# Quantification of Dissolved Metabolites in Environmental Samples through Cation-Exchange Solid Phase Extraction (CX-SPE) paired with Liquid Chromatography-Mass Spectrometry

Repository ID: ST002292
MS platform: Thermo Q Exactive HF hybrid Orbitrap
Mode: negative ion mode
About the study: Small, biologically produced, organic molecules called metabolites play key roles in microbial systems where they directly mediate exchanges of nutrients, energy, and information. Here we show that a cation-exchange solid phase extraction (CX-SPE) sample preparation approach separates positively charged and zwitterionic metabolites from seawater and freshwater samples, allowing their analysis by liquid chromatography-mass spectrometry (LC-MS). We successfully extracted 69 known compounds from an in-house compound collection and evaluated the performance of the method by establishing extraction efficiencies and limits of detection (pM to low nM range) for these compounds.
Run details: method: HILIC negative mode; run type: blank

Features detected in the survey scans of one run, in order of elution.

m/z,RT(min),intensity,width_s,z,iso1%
202.073,8.34,2.5e5,6,-,-
108.056,8.34,2.5e5,7,-,-
198.078,8.34,2.4e5,7,-,-
177.078,8.34,2.3e5,7,-,-
149.046,8.34,2.3e5,6,-,-
138.066,8.34,2.3e5,7,-,-
144.056,8.34,2.0e5,7,-,-
216.089,8.34,2.0e5,7,-,-
187.062,8.34,2.0e5,7,-,-
225.089,8.34,1.9e5,6,-,-
146.072,8.34,1.9e5,9,-,-
201.078,8.34,1.8e5,8,-,-
134.071,8.34,1.7e5,7,-,-
160.051,8.34,1.7e5,6,-,-
185.083,8.34,1.6e5,7,-,-
161.046,8.34,1.6e5,7,-,-
178.062,8.34,1.6e5,5,-,-
93.008,8.34,1.6e5,10,-,-
161.083,8.34,1.5e5,6,-,-
174.078,8.34,1.5e5,6,-,-
190.073,8.34,1.5e5,7,-,-
97.040,8.34,1.4e5,11,-,-
119.024,8.34,1.4e5,8,-,-
183.067,8.34,1.4e5,7,-,-
84.019,8.34,1.4e5,8,-,-
125.035,8.34,1.4e5,8,-,-
135.056,8.34,1.4e5,9,-,-
210.079,8.34,1.4e5,7,-,-
72.992,8.34,1.4e5,13,-,-
204.089,8.34,1.3e5,4,-,-
228.089,8.34,1.3e5,5,-,-
199.074,8.34,1.3e5,6,-,-
162.078,8.34,1.3e5,9,-,-
264.968,8.34,1.3e5,4,-,-
191.094,8.34,1.3e5,7,-,-
113.035,8.34,1.2e5,13,-,-
133.040,8.34,1.2e5,8,-,-
127.050,8.34,1.2e5,8,-,-
151.062,8.34,1.2e5,5,-,-
104.024,8.34,1.1e5,5,-,-
254.116,8.34,1.1e5,4,-,-
94.040,8.34,1.1e5,8,-,-
158.072,8.34,1.1e5,9,-,-
85.998,8.34,1.1e5,5,-,-
149.083,8.34,1.0e5,6,-,-
224.094,8.34,1.0e5,8,-,-
67.029,8.34,1.0e5,38,-,-
110.071,8.34,1.0e5,7,-,-
192.089,8.34,1.0e5,6,-,-
126.066,8.34,1.0e5,4,-,-
158.046,8.34,9.9e4,7,-,-
172.991,8.34,9.8e4,6,-,-
215.105,8.34,9.8e4,6,-,-
230.105,8.34,9.8e4,6,-,-
239.105,8.34,9.8e4,7,-,-
152.046,8.34,9.7e4,7,-,-
176.082,8.34,9.6e4,7,-,-
165.077,8.34,9.6e4,10,-,-
146.035,8.34,9.6e4,9,-,-
255.100,8.34,9.5e4,6,-,-
203.093,8.34,9.5e4,6,-,-
139.051,8.34,9.3e4,6,-,-
154.061,8.34,9.2e4,5,-,-
174.067,8.34,9.1e4,9,-,-
242.105,8.34,9.1e4,7,-,-
140.046,8.34,9.1e4,8,-,-
163.098,8.34,9.1e4,5,-,-
191.057,8.34,8.9e4,7,-,-
205.073,8.34,8.7e4,7,-,-
214.109,8.34,8.7e4,5,-,-
188.057,8.34,8.6e4,7,-,-
193.073,8.34,8.5e4,6,-,-
178.073,8.34,8.5e4,6,-,-
63.991,8.34,8.4e4,5,-,-
156.056,8.34,8.3e4,12,-,-
243.100,8.34,8.1e4,7,-,-
223.074,8.34,8.1e4,6,-,-
98.035,8.34,7.9e4,20,-,-
150.030,8.34,7.9e4,4,-,-
138.030,8.34,7.8e4,11,-,-
218.068,8.34,7.7e4,5,-,-
211.074,8.34,7.7e4,7,-,-
219.088,8.34,7.7e4,5,-,-
200.057,8.34,7.7e4,7,-,-
141.066,8.34,7.6e4,5,-,-
61.027,8.34,7.6e4,13,-,-
137.046,8.34,7.4e4,6,-,-
69.008,8.34,7.3e4,17,-,-
241.085,8.34,6.9e4,6,-,-
212.019,8.34,6.5e4,18,-,-
217.084,8.34,6.4e4,6,-,-
123.067,8.34,6.3e4,7,-,-
94.004,8.34,6.2e4,8,-,-
180.077,8.34,6.1e4,9,-,-
112.051,8.34,6.1e4,4,-,-
227.105,8.34,6.1e4,7,-,-
188.093,8.34,6.0e4,8,-,-
231.100,8.34,6.0e4,7,-,-
87.019,8.34,5.9e4,11,-,-
112.014,8.34,5.9e4,6,-,-
88.987,8.34,5.9e4,5,-,-
229.084,8.34,5.9e4,6,-,-
176.057,8.34,5.9e4,7,-,-
155.036,8.34,5.8e4,8,-,-
142.040,8.34,5.7e4,10,-,-
176.094,8.34,5.6e4,6,-,-
162.030,8.34,5.6e4,9,-,-
197.083,8.34,5.5e4,7,-,-
176.046,8.34,5.4e4,6,-,-
135.019,8.34,5.4e4,9,-,-
179.093,8.34,5.2e4,5,-,-
158.035,8.34,5.2e4,10,-,-
122.071,8.34,5.2e4,6,-,-
207.089,8.34,5.0e4,7,-,-
190.062,8.34,4.9e4,5,-,-
203.057,8.34,4.7e4,5,-,-
146.045,8.34,4.7e4,32,-,-
217.073,8.34,4.6e4,10,-,-
93.019,8.34,4.4e4,4,-,-
269.117,8.34,4.4e4,6,-,-
201.089,8.34,4.3e4,7,-,-
151.051,8.34,4.2e4,6,-,-
95.060,8.34,4.2e4,32,-,-
215.068,8.34,4.1e4,7,-,-
115.050,8.34,3.9e4,6,-,-
199.062,8.36,5.9e4,6,-,-
126.030,8.36,4.8e4,13,-,-
112.039,8.36,4.8e4,30,-,-
221.154,8.36,4.5e4,30,-,-
146.965,8.37,2.0e5,10,-,-
138.019,8.37,1.0e5,72,-,-
152.035,8.37,4.6e4,42,-,-
108.995,8.39,4.8e4,30,-,-
61.017,8.40,1.4e5,7,-,-
102.055,8.40,1.1e5,93,-,-
146.024,8.40,6.4e4,262,-,-
116.071,8.40,5.0e4,15,-,-
310.130,8.40,4.8e4,117,-,-
207.050,8.40,4.4e4,45,-,-
61.116,8.43,1.5e5,29,-,-
366.036,8.43,3.9e4,22,-,-
212.016,8.45,7.3e4,5,-,-
227.997,8.45,5.6e4,9,-,-
122.035,8.48,1.5e5,7,-,-
143.107,8.50,1.3e5,20,-,-
141.001,8.51,1.4e5,34,-,-
212.018,8.51,7.4e4,106,-,-
243.088,8.53,5.3e4,156,-,-
94.963,8.53,4.7e4,23,-,-
229.072,8.53,3.9e4,39,-,-
471.944,8.54,4.9e4,12,-,-
78.973,8.54,4.9e4,61,-,-
115.029,8.54,3.9e4,16,-,-
377.983,8.56,4.5e4,16,-,-
379.139,8.56,4.2e4,21,-,-
212.134,8.57,5.6e4,7,-,-
89.013,8.59,7.7e4,5,-,-
227.057,8.59,5.3e4,83,-,-
122.035,8.61,1.5e5,5,-,-
66.009,8.61,1.2e5,17,-,-
210.079,8.61,7.4e4,7,-,-
156.056,8.61,5.1e4,12,-,-
188.093,8.61,5.0e4,5,-,-
158.046,8.61,4.6e4,26,-,-
76.003,8.61,4.4e4,4,-,-
179.997,8.62,1.5e5,8,-,-
156.066,8.62,4.3e4,42,-,-
183.992,8.64,9.3e4,11,-,-
151.025,8.64,4.9e4,11,-,-
257.240,8.64,4.0e4,12,-,-
164.002,8.64,4.0e4,11,-,-
61.027,8.65,6.5e4,15,-,-
116.034,8.68,1.2e5,13,-,-
212.131,8.68,7.4e4,12,-,-
152.020,8.68,4.5e4,14,-,-
173.035,8.68,4.1e4,19,-,-
167.977,8.68,4.0e4,10,-,-
234.042,8.70,4.2e4,70,-,-
122.035,8.72,1.6e5,6,-,-
105.018,8.72,1.1e5,10,-,-
125.899,8.72,7.4e4,34,-,-
120.019,8.72,4.1e4,6,-,-
61.001,8.73,3.0e5,22,-,-
243.993,8.73,6.4e4,11,-,-
138.985,8.75,1.3e5,5,-,-
93.972,8.75,4.8e4,39,-,-
81.952,8.75,4.2e4,11,-,-
61.036,8.76,7.3e4,30,-,-
98.035,8.76,3.9e4,5,-,-
159.968,8.78,3.0e5,9,-,-
111.019,8.78,1.3e5,17,-,-
389.930,8.78,1.3e5,9,-,-
327.031,8.78,7.2e4,9,-,-
69.008,8.78,5.9e4,5,-,-
158.072,8.78,4.4e4,5,-,-
176.082,8.78,4.0e4,4,-,-
98.966,8.78,3.9e4,17,-,-
311.953,8.79,1.9e5,9,-,-
122.955,8.79,5.0e4,10,-,-
61.996,8.81,3.1e5,8,-,-
